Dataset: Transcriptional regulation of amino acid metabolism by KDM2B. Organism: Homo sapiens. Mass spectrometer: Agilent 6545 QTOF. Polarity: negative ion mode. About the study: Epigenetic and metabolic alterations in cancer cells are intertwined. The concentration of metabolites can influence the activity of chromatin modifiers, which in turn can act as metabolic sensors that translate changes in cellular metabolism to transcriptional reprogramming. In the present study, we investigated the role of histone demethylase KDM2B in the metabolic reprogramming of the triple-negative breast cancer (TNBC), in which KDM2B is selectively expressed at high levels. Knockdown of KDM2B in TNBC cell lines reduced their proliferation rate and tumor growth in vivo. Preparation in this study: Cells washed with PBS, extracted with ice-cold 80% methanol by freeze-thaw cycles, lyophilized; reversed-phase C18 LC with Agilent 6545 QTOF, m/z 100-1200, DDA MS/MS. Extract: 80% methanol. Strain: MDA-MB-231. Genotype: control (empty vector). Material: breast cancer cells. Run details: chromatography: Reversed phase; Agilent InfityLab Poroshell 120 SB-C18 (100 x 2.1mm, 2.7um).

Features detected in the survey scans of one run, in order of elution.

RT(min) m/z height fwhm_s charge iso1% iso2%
4.41 236.0593 1.2e5 3 - - -
4.41 291.1023 5.1e4 4 - - -
4.42 202.0716 7.0e4 4 - - -
4.43 182.8957 3.9e4 37 - - -
4.43 331.1515 5.8e4 6 1 19 -
4.44 318.1092 4.4e4 3 1 15 -
4.47 219.0268 1.1e5 24 - - -
4.47 667.1734 1.1e5 4 1 32 12
4.47 261.0548 1.0e5 4 - - -
4.47 546.2720 3.6e4 3 1 29 -
4.48 194.0348 2.1e5 214 - - -
4.48 165.0206 1.7e5 124 - - -
4.48 263.0342 8.3e4 18 - - -
4.49 306.0764 1.3e5 5 - - -
4.49 117.0179 1.1e5 64 - - -
4.49 327.0687 4.3e4 3 - - -
4.51 176.0242 1.7e5 22 - - -
4.52 201.8014 1.6e5 59 - - -
4.52 404.9409 1.4e5 5 1 33 -
4.52 193.8146 8.9e4 57 - - -
4.52 93.0064 5.5e4 6 - - -
4.52 403.9453 3.6e4 5 - - -
4.54 342.9680 3.7e5 4 - - -
4.54 344.9657 2.4e5 4 1 11 20
4.54 382.9383 2.4e5 5 1 12 12
4.54 88.0389 2.3e5 4 - - -
4.54 478.2410 2.0e5 4 1 17 -
4.54 264.1089 1.7e5 4 1 14 -
4.54 243.1028 1.6e5 4 - - -
4.54 317.0198 1.5e5 5 - - -
4.54 348.0615 1.4e5 5 - - -
4.54 471.1964 1.1e5 3 - - -
4.54 288.1070 1.1e5 4 - - -
4.54 306.9916 1.1e5 5 - - -
4.54 444.2031 1.0e5 3 - - -
4.54 490.1258 9.7e4 3 - - -
4.54 103.0386 8.2e4 4 - - -
4.54 308.0989 7.4e4 4 - - -
4.54 271.0148 7.3e4 3 - - -
4.54 470.1991 7.0e4 3 - - -
4.54 331.1173 6.7e4 5 - - -
4.54 294.1197 5.7e4 4 - - -
4.54 463.2108 5.4e4 3 - - -
4.54 314.1354 5.2e4 4 - - -
4.54 324.1282 4.8e4 4 - - -
4.54 527.1092 4.5e4 3 - - -
4.54 521.1656 4.4e4 3 - - -
4.54 481.1306 3.8e4 3 - - -
4.54 396.0467 3.8e4 3 - - -
4.54 710.2441 3.6e4 3 - - -
4.55 302.1055 3.3e5 4 1 15 12
4.55 318.0285 1.6e5 5 1 19 -
4.55 344.1466 1.5e5 4 1 20 -
4.55 163.0409 1.2e5 203 - - -
4.55 116.0339 1.1e5 87 - - -
4.55 301.1086 9.1e4 4 - - -
4.55 320.1153 7.7e4 4 - - -
4.55 280.0761 7.4e4 5 - - -
4.55 226.0883 7.2e4 4 - - -
4.55 231.0870 6.5e4 6 - - -
4.55 475.1512 6.1e4 5 1 31 -
4.55 290.1052 6.0e4 4 - - -
4.55 376.9503 5.4e4 5 - - -
4.55 206.0450 5.2e4 4 - - -
4.55 526.1017 4.6e4 4 - - -
4.55 130.0860 4.5e4 3 - - -
4.55 358.0925 4.3e4 4 - - -
4.55 198.8075 4.0e4 50 - - -
4.56 276.0618 2.7e5 5 1 11 28
4.56 406.9381 1.3e5 6 1 25 37
4.56 464.2251 1.1e5 4 1 18 -
4.56 267.0097 3.8e4 6 - - -
4.57 289.0582 1.3e5 152 - - -
4.57 227.1032 1.1e5 4 - - -
4.57 193.0156 8.3e4 111 - - -
4.57 372.1408 7.4e4 5 - - -
4.57 272.0231 5.1e4 5 - - -
4.57 343.9759 3.6e4 5 - - -
4.59 271.0477 4.4e4 24 - - -
4.61 186.0763 3.9e4 7 - - -
4.62 146.0255 6.0e4 24 - - -
4.63 279.0839 5.7e4 4 - - -
4.63 164.0240 4.2e4 104 - - -
4.64 541.1609 6.7e4 4 1 24 -
4.65 380.1830 1.3e5 4 1 21 -
4.66 205.8391 1.0e5 26 - - -
4.67 220.0977 1.0e5 4 - - -
4.68 267.0210 4.5e4 5 - - -
4.68 130.0496 4.3e4 24 - - -
4.69 185.0561 1.4e5 7 - - -
4.69 357.0899 1.3e5 4 1 13 98
4.69 161.0446 1.2e5 4 - - -
4.69 197.0562 7.4e4 6 1 10 -
4.70 92.9265 5.5e4 45 - - -
4.70 229.1554 6.3e4 3 1 15 -
4.71 303.0652 1.2e5 4 - - -
4.73 233.0964 1.5e5 4 - - -
4.73 364.1520 9.0e4 4 1 19 -
4.73 225.8970 5.9e4 29 - - -
4.74 133.0301 9.4e4 257 - - -
4.74 481.1080 6.3e4 5 1 21 -
4.74 305.0491 4.3e4 16 - - -
4.76 204.0170 1.2e5 15 - - -
4.76 229.8817 9.8e4 24 - - -
4.76 222.8519 3.8e4 23 - - -
4.77 223.8483 1.4e5 24 - - -
4.78 179.8407 6.2e4 26 - - -
4.78 206.0485 4.8e4 4 - - -
4.79 221.8510 1.5e5 23 - - -
4.79 228.8850 4.7e4 24 - - -
4.79 267.8559 4.1e4 24 - - -
4.80 196.0344 4.6e4 154 - - -
4.81 170.8322 4.6e4 44 - - -
4.82 454.6445 8.1e4 5 2 43 -
4.82 215.8678 4.3e4 26 - - -
4.82 265.8587 3.8e4 24 - - -
4.83 204.0871 3.6e5 4 - - -
4.84 380.1461 7.3e4 4 1 22 -
4.84 149.0267 5.0e4 4 - - -
4.86 176.0244 1.4e5 37 - - -
4.86 489.1295 3.6e4 4 1 22 -
4.87 259.0483 5.3e4 14 - - -
4.88 305.0819 1.5e5 4 - - -
4.88 258.1458 1.2e5 4 - - -
4.88 203.0338 5.5e4 23 - - -
4.90 309.1131 1.4e5 4 1 13 -
4.90 381.1305 6.1e4 4 - - -
4.90 295.0967 2.6e5 4 1 12 4
4.90 278.1146 1.7e5 4 1 15 -
4.90 360.9584 4.0e4 4 - - -
4.91 355.0968 6.4e4 4 1 17 -
4.91 249.0204 4.4e4 24 - - -
4.92 382.1010 1.3e5 4 1 18 -
4.92 161.0253 8.7e4 56 - - -
4.93 232.0644 6.7e4 6 - - -
4.93 432.1082 6.5e4 12 - - -
4.94 162.8380 1.6e5 28 1 4 -
4.94 177.8437 6.9e4 24 - - -
4.94 390.1348 6.5e4 5 1 16 -
4.96 491.1828 6.7e4 5 1 21 -
4.96 519.1654 4.0e4 6 2 61 -
4.98 143.0701 1.4e5 5 - - -
4.99 187.0603 1.6e5 6 - - -
4.99 279.1022 3.7e4 3 - - -
5.00 434.2139 4.4e4 5 1 22 -
5.01 365.1359 1.6e5 6 1 18 4
5.01 235.0222 6.6e4 29 - - -
5.01 189.0179 6.5e4 33 - - -
5.01 188.0215 5.0e4 34 - - -
5.03 243.0444 3.5e5 4 1 10 -
5.03 292.1309 2.8e5 5 1 16 -
5.03 429.1543 2.1e5 3 1 28 -
5.03 144.0654 1.2e5 3 - - -
5.03 231.0868 1.2e5 7 - - -
5.03 220.0292 8.6e4 7 - - -
5.03 301.0600 8.3e4 5 - - -
5.03 287.0445 4.9e4 5 - - -
5.03 507.0973 4.6e4 4 1 43 -
5.03 348.0053 4.5e4 5 - - -
5.03 142.0650 4.5e4 3 - - -
5.03 401.1123 3.8e4 4 1 20 36
5.03 552.0946 3.6e4 5 1 40 -
5.04 261.0417 3.4e5 8 - - -
5.04 349.0134 1.7e5 5 1 15 24
5.04 333.0403 1.1e5 5 1 15 -
5.04 190.0178 9.3e4 6 - - -
5.04 394.0102 9.1e4 5 1 18 -
5.04 209.0034 6.8e4 91 - - -
5.04 357.0214 4.8e4 5 1 18 17
5.04 179.0169 4.1e4 6 - - -
5.04 443.1490 4.1e4 3 1 27 -
5.05 202.0375 7.9e4 8 - - -
5.05 248.0414 5.7e4 4 - - -
5.05 130.0159 4.0e4 3 - - -
5.05 233.0301 3.8e4 61 - - -
5.05 337.1041 5.1e4 4 1 21 -
5.08 130.0496 4.3e4 26 - - -
5.08 268.0828 6.9e4 4 - - -
5.08 364.1520 5.7e4 4 - - -
5.09 316.1512 1.3e5 5 - - -
5.09 291.1023 8.4e4 4 - - -
5.09 401.1682 8.1e4 4 1 19 -
5.09 305.0492 6.4e4 18 - - -
5.10 225.9987 3.9e4 9 - - -
5.12 293.1506 9.9e4 4 1 15 -
5.12 317.1359 8.4e4 4 1 18 -
5.14 221.8510 1.2e5 14 - - -
5.15 229.1554 1.4e5 4 1 11 -
5.15 201.8014 8.7e4 34 - - -
5.16 214.0718 5.3e4 4 - - -
5.16 190.0009 4.3e4 8 - - -
5.17 198.9358 1.6e5 309 - - -
5.17 205.8391 7.1e4 70 - - -
5.18 177.8438 6.9e4 86 - - -
5.19 193.8146 4.1e4 33 - - -
5.19 232.0644 5.3e4 10 - - -
5.19 271.0477 3.8e4 37 - - -
5.20 390.1344 8.4e4 3 1 19 -
5.20 249.0379 7.6e4 2 1 17 -
5.20 190.0177 4.7e4 7 - - -
5.20 305.9155 3.9e4 3 - - -
5.21 145.0301 2.8e5 70 - - -
5.21 345.1783 1.9e5 5 1 15 -
5.21 171.0111 9.9e4 5 - - -
5.24 309.1132 1.4e5 4 1 11 -
5.24 355.0968 1.3e5 4 - - -
5.24 305.1174 1.1e5 3 - - -
5.28 504.2141 5.4e4 4 1 23 -
5.28 158.0811 8.6e4 5 - - -
5.29 319.0974 5.2e4 4 - - -
5.30 305.0491 6.3e4 2 - - -
5.30 127.0388 3.9e4 12 - - -
5.31 227.1033 1.5e5 4 1 11 -
5.32 99.0438 1.2e5 4 - - -
5.32 382.1080 5.2e4 5 1 25 -
5.32 222.8519 3.7e4 33 - - -
5.35 305.1173 1.0e5 3 - - -
5.37 279.0983 3.6e5 4 1 14 -
5.37 188.0378 1.3e5 4 - - -
5.38 221.9467 1.0e5 3 - - -
5.38 350.8963 9.7e4 4 1 11 96
5.38 302.1355 7.0e4 4 - - -
5.38 142.0497 5.6e4 5 - - -
5.38 258.0416 5.5e4 4 - - -
5.38 226.0308 4.5e4 5 - - -
5.38 93.0065 4.2e4 6 - - -
5.38 148.0427 3.6e4 4 - - -
5.39 206.0488 4.0e4 5 - - -
5.40 491.1829 4.9e4 4 - - -
5.40 135.0093 4.8e4 117 - - -
5.44 179.8407 6.2e4 75 - - -
5.44 308.1348 5.1e4 3 1 13 -
5.44 92.9265 4.5e4 7 - - -
5.45 221.8511 1.3e5 7 - - -
5.47 411.1895 1.2e5 4 1 20 -
5.47 99.0073 6.0e4 272 - - -
5.47 222.0769 4.6e4 4 - - -
5.48 291.1011 1.6e5 6 - - -
5.48 330.1678 5.4e4 5 - - -
5.51 280.0826 3.7e4 16 - - -
5.52 365.1358 7.4e4 4 1 19 -
5.52 275.1040 5.9e4 4 - - -
5.53 157.0497 1.7e5 11 - - -
5.53 251.1133 4.0e4 4 - - -
5.55 144.0654 1.6e5 6 - - -
5.57 250.0755 4.7e4 5 - - -
5.58 171.0653 6.6e4 12 - - -
5.58 336.8807 4.7e4 5 - - -
5.59 158.0811 3.0e5 4 - - -
5.59 300.9038 2.3e5 5 1 6 62
5.59 98.0597 1.7e5 5 - - -
5.59 178.0335 8.5e4 4 - - -
5.59 338.8774 4.5e4 4 - - -
5.60 158.9774 7.6e4 12 - - -
5.61 265.1328 5.5e4 3 1 17 -
5.62 267.0812 5.9e4 3 - - -
5.62 235.0221 5.8e4 31 - - -
5.63 296.0822 1.1e5 4 1 11 -
5.64 427.1407 5.1e4 4 1 22 -
5.64 188.0216 4.3e4 23 - - -
5.67 215.0556 3.9e4 5 - - -
5.70 144.0654 1.8e5 6 - - -
5.70 252.0879 6.5e4 4 - - -
5.70 427.1247 6.4e4 4 2 46 -
5.70 185.8742 3.7e4 96 - - -
5.71 215.8678 3.6e4 77 - - -
5.73 500.2058 9.1e4 4 2 42 -
5.74 491.6453 8.0e4 5 2 56 -
5.76 161.0446 6.3e4 15 - - -
5.77 419.2420 7.6e4 4 1 26 -
5.77 516.1764 5.2e4 4 1 27 -
5.78 178.9768 3.6e4 42 - - -
5.79 275.1041 1.5e5 4 - - -
5.79 331.1415 6.7e4 4 1 17 -
5.80 147.0649 9.1e4 2 - - -
5.80 93.0065 5.2e4 38 - - -
5.80 319.9834 4.5e4 5 - - -
5.80 264.9572 3.9e4 5 - - -
5.81 197.0426 2.9e5 6 1 8 -
5.81 274.9862 1.4e5 6 - - -
5.81 187.0134 9.3e4 6 - - -
5.81 556.1677 6.9e4 6 2 63 -
5.81 85.0644 4.9e4 5 - - -
5.81 281.1005 3.9e4 4 - - -
5.81 179.0169 3.7e4 13 - - -
5.83 235.0801 1.4e5 5 - - -
5.83 259.0135 1.0e5 2 - - -
5.83 144.0338 5.2e4 43 - - -
5.84 228.8851 4.8e4 114 - - -
5.85 223.8484 1.2e5 97 - - -
5.85 188.0920 1.3e5 4 - - -
5.85 229.8817 9.4e4 104 - - -
5.85 272.0780 4.2e4 4 - - -
5.86 333.0920 3.2e5 4 1 16 -
5.90 343.0967 1.2e5 4 1 15 -
5.90 215.0818 6.7e4 3 - - -
5.90 235.9260 3.5e5 263 - - -
5.90 136.9085 5.4e4 161 - - -
5.91 328.1513 4.0e4 4 - - -
5.93 180.8987 1.1e5 161 - - -
5.93 383.0521 7.0e4 77 - - -
5.93 127.0751 5.1e4 32 - - -
5.93 564.1783 3.7e4 4 1 35 -
5.94 255.0876 3.8e4 13 - - -
5.94 182.8957 3.7e4 6 - - -
5.97 199.0716 4.6e4 5 - - -
5.98 220.0644 1.9e5 4 - - -
5.98 235.0220 5.9e4 18 - - -
5.99 166.9232 4.0e4 309 - - -
6.00 382.5512 2.5e5 100 - - -
6.00 164.9263 1.0e5 3 - - -
6.00 541.1610 5.7e4 4 1 26 -
6.03 642.3214 5.7e4 5 1 23 12
6.03 452.1675 3.7e4 5 1 18 -
6.05 564.1783 3.7e4 4 1 27 -
6.08 422.1579 1.5e5 4 1 21 3
6.08 336.1563 9.4e4 4 1 16 -
6.08 130.0159 4.0e4 4 - - -
6.09 245.1032 1.5e5 13 - - -
6.09 318.1092 6.2e4 4 - - -
6.11 320.1287 4.1e4 3 - - -
6.11 244.9849 3.7e4 7 - - -
6.12 169.9907 8.5e4 4 - - -
6.12 126.0005 5.8e4 4 - - -
6.14 233.0429 4.0e4 21 - - -
6.15 352.1616 5.2e4 4 1 14 -
6.17 293.1506 1.3e5 4 1 17 -
6.17 327.1346 6.1e4 4 1 23 -
6.17 199.0716 3.9e4 5 - - -
6.21 229.0716 3.9e4 47 - - -
6.22 187.0135 8.7e4 5 - - -
6.23 235.0798 1.2e5 5 - - -
6.23 274.9861 1.2e5 5 - - -
6.24 197.0426 2.4e5 6 1 8 -
6.24 411.1270 8.8e4 4 - - -
6.24 319.9834 3.7e4 5 - - -
6.25 168.8351 4.3e4 158 - - -
6.25 293.1149 2.0e5 4 1 16 -
6.26 201.0761 1.0e5 54 - - -
6.29 905.4755 1.6e5 4 1 52 14
6.29 188.0216 4.4e4 46 - - -
6.29 161.0446 6.5e4 320 - - -
6.32 233.0429 4.4e4 10 - - -
6.32 365.1357 3.9e4 4 - - -
6.32 92.9942 3.7e4 6 - - -
6.32 219.5621 3.7e5 4 1 3 -
6.32 232.0466 5.4e4 32 - - -
6.33 190.0177 5.9e4 113 - - -
6.33 462.1142 4.3e4 3 1 15 -
6.35 518.2235 3.9e4 4 2 56 -
6.36 443.1704 4.7e4 4 1 23 34
6.37 287.1251 1.0e5 4 - - -
6.38 525.1659 6.6e4 5 1 26 -
6.39 172.0970 3.9e4 5 - - -
6.40 477.1663 8.8e4 4 1 27 -
6.41 132.8665 5.0e4 142 - - -
6.42 346.1291 6.0e4 4 1 25 -
6.42 377.0418 4.2e4 4 - - -
6.42 345.1327 4.0e4 3 - - -
6.42 197.0577 3.9e4 5 - - -
6.44 189.0181 5.5e4 70 - - -
6.47 130.9913 6.4e4 6 - - -
6.47 92.9943 4.2e4 17 - - -
6.49 339.1023 1.8e5 4 1 19 -
6.51 243.0875 6.0e4 69 - - -
6.52 699.3217 1.8e5 5 2 82 -
6.53 784.1509 3.5e5 10 1 30 8
6.53 390.1679 3.1e5 4 1 22 -
6.53 500.3092 1.2e5 4 1 24 4
6.55 302.1515 1.2e5 4 - - -
6.56 213.9634 5.1e4 7 - - -
6.57 131.0336 6.8e4 3 - - -
6.57 295.1120 5.7e4 4 1 17 -
6.58 376.1184 7.6e4 4 1 15 -
6.58 599.3521 7.4e4 4 1 31 7
6.59 130.9913 6.7e4 6 - - -
6.61 630.7863 9.6e4 4 2 56 -
6.62 356.0922 1.1e5 4 1 13 -
6.62 259.1301 5.5e4 2 - - -
6.64 309.1131 2.4e5 4 1 12 -
6.64 331.1401 5.3e4 32 - - -
6.65 254.0670 4.5e4 31 - - -
6.65 365.1358 4.2e4 4 1 19 -
6.67 101.0230 1.4e5 251 - - -
6.69 706.2183 1.2e5 5 1 34 13
6.69 228.0429 6.5e4 4 - - -
6.69 684.3756 3.9e4 5 2 74 -
6.70 234.0255 8.5e4 279 - - -
6.70 352.9080 3.6e4 4 - - -
6.71 439.2193 3.7e4 4 1 23 -
6.74 187.0061 3.6e5 5 - - -
6.74 330.1678 1.0e5 5 - - -
6.74 257.1029 5.9e4 107 - - -
6.74 396.1870 5.5e4 5 1 19 -
6.75 293.1178 3.8e4 3 - - -
6.75 231.0499 3.8e4 9 - - -
6.76 243.1711 3.6e5 4 1 11 -
6.76 680.3179 4.4e4 5 2 76 -
6.77 402.1341 4.6e4 4 1 17 -
6.79 203.0339 8.3e4 99 - - -
